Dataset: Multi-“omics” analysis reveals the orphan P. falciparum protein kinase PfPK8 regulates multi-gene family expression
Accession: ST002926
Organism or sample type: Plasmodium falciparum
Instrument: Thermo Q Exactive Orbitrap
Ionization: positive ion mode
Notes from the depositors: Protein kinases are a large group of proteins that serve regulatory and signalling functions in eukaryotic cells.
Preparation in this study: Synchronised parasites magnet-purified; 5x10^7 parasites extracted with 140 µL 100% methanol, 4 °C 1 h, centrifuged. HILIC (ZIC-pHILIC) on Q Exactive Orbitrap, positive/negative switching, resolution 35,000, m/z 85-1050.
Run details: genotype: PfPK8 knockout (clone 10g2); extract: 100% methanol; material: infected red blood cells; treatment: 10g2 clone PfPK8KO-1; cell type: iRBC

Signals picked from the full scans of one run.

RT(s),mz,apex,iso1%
464,221.175,4.9e5,-
464,313.249,4.5e5,-
464,226.144,4.2e5,-
464,328.260,2.9e5,-
464,290.160,2.8e5,-
464,862.624,2.7e5,-
464,202.216,2.5e5,-
464,201.160,2.2e5,-
464,661.521,2.0e5,-
464,715.573,1.9e5,-
464,143.118,1.5e5,-
465,198.149,1.3e6,-
465,138.091,8.3e5,-
465,195.149,8.2e5,-
465,428.373,8.0e5,-
465,213.160,6.2e5,-
465,151.032,4.5e5,-
465,274.165,3.8e5,-
465,389.291,3.6e5,-
465,282.279,3.4e5,-
465,355.223,2.2e5,-
466,439.327,8.5e5,-
466,202.144,6.7e5,-
466,369.238,5.4e5,-
466,396.395,3.1e5,-
467,695.506,1.2e6,-
467,667.511,1.2e6,-
467,601.335,1.1e6,-
467,525.881,1.0e6,-
467,510.391,1.0e6,-
467,428.312,9.3e5,-
467,473.333,9.0e5,-
467,423.431,9.0e5,-
467,555.411,8.0e5,-
467,393.223,7.8e5,-
467,526.314,7.6e5,-
467,656.194,3.9e5,-
467,100.111,3.7e5,-
467,307.213,3.4e5,-
467,520.339,3.1e5,-
468,244.154,1.4e6,-
468,168.123,1.2e6,-
468,480.308,1.2e6,-
468,113.334,1.2e6,-
468,451.328,1.2e6,-
468,482.324,1.1e6,-
468,457.339,1.1e6,-
468,508.376,1.0e6,-
468,326.378,9.9e5,-
468,500.271,9.9e5,-
468,475.325,9.8e5,-
468,169.876,9.7e5,-
468,270.315,9.2e5,-
468,677.496,8.7e5,-
468,360.362,8.7e5,-
468,324.228,7.7e5,-
468,315.228,7.6e5,-
468,471.320,6.1e5,-
468,462.360,3.3e5,-
468,494.360,3.3e5,-
469,189.123,1.3e6,-
469,334.259,1.3e6,-
469,442.267,1.1e6,-
469,566.428,8.8e5,-
469,357.239,7.4e5,-
469,325.358,6.4e5,-
469,223.107,6.2e5,-
469,470.261,6.1e5,-
469,227.677,5.8e5,-
469,187.144,3.3e5,-
469,215.128,2.9e5,-
469,211.144,2.7e5,-
469,226.180,2.5e5,-
470,299.711,1.4e6,-
470,456.245,1.2e6,-
470,339.251,1.2e6,47
470,413.792,9.2e5,-
470,244.263,7.1e5,-
470,347.249,6.4e5,-
470,258.181,6.3e5,-
470,272.295,5.9e5,-
470,343.222,4.9e5,-
470,161.081,2.1e5,-
470,354.239,1.8e5,-
471,239.139,1.0e6,-
471,214.253,1.0e6,-
471,85.064,6.6e5,-
471,298.311,5.7e5,-
471,271.075,5.5e5,-
471,358.234,4.7e5,-
471,85.189,1.9e5,-
471,246.171,1.7e5,-
472,340.316,9.1e5,-
472,817.707,8.3e5,19
472,787.602,6.4e5,-
472,256.639,5.2e5,-
472,297.156,4.2e5,-
472,265.645,2.7e5,-
472,636.556,2.3e5,-
472,764.607,2.2e5,-
